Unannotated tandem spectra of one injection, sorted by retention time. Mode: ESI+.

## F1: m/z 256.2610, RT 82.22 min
239.1317: 65
238.1079: 100
229.0946: 11
223.2181: 5
222.0772: 7
221.1424: 17
220.2061: 19
214.0322: 32
213.1750: 9
212.2544: 9
201.2098: 11
199.2056: 10
198.1597: 24
197.1588: 12
196.0893: 87
195.0596: 7
183.1862: 6
162.8695: 4
158.1496: 6
157.1008: 5
154.1079: 10
152.0994: 12
146.9444: 5
142.1136: 16
140.0604: 4
139.1786: 8
138.0526: 5
128.0632: 38
123.0940: 4
112.0323: 8
111.0786: 4

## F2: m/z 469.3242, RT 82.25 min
452.2659: 25
451.3055: 100
433.4395: 8
432.6743: 5
427.3860: 10
411.2923: 21
410.2640: 5
409.3083: 17
395.0562: 8
353.3036: 7
351.1867: 5
330.1570: 10
329.2512: 63
311.2041: 5
283.1541: 5
253.1537: 7

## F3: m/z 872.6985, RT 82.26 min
855.7726: 100
854.7769: 14
837.9979: 5
813.6992: 4
627.5908: 6
601.6237: 13
599.5328: 56
577.5861: 14
575.5150: 51
573.6251: 12
551.5942: 38
523.5547: 6
287.2177: 6
185.0488: 9
184.0173: 90

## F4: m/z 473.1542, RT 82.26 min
417.2154: 16
361.1523: 15
237.0811: 24
195.0343: 100
116.9670: 21
103.0746: 7

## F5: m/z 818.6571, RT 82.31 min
802.8285: 15
801.6807: 15
776.6670: 9
761.5068: 7
760.5254: 5
759.3961: 5
678.6134: 14
664.6359: 5
602.4986: 7
522.4877: 6
185.1038: 13
183.9820: 100

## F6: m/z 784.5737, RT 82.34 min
767.6481: 7
766.6547: 14
765.6921: 5
726.5540: 19
725.5199: 80
724.6417: 10
643.5950: 10
601.6494: 12
511.4780: 4
483.4332: 5
392.2935: 5
183.9581: 100

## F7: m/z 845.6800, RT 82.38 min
845.6700: 8
828.8597: 9
827.6732: 16
184.9177: 16
183.9856: 100

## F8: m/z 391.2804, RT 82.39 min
373.3733: 10
279.1036: 99
261.1727: 15
166.9756: 20
148.9787: 100
113.0629: 31
71.0542: 12

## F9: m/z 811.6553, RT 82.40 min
793.8082: 21
753.6008: 18
752.5955: 41
751.6838: 7
628.6058: 4
185.0396: 5
184.0365: 100

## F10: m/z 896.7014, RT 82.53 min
879.7505: 81
878.7604: 13
861.7473: 6
838.7439: 9
837.6548: 17
836.8016: 5
811.6063: 13
625.5186: 5
623.5054: 38
601.5723: 5
599.5491: 23
597.4579: 10
577.4546: 9
575.6262: 23
551.5374: 100
549.4149: 6
313.2617: 5
311.2291: 7
293.1992: 5
184.0111: 47

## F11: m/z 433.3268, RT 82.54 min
210.9485: 17
208.9518: 11
149.0223: 34
98.9836: 100

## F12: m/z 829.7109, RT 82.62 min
811.7030: 25
770.5099: 12
769.7130: 5
688.6842: 7
183.9525: 100

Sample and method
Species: Mus musculus
Method: LC-MS/MS lipidomics, HSS T3 column, Velos Orbitrap, positive mode
Material: lung
Strain: C57BL/6J
Dataset: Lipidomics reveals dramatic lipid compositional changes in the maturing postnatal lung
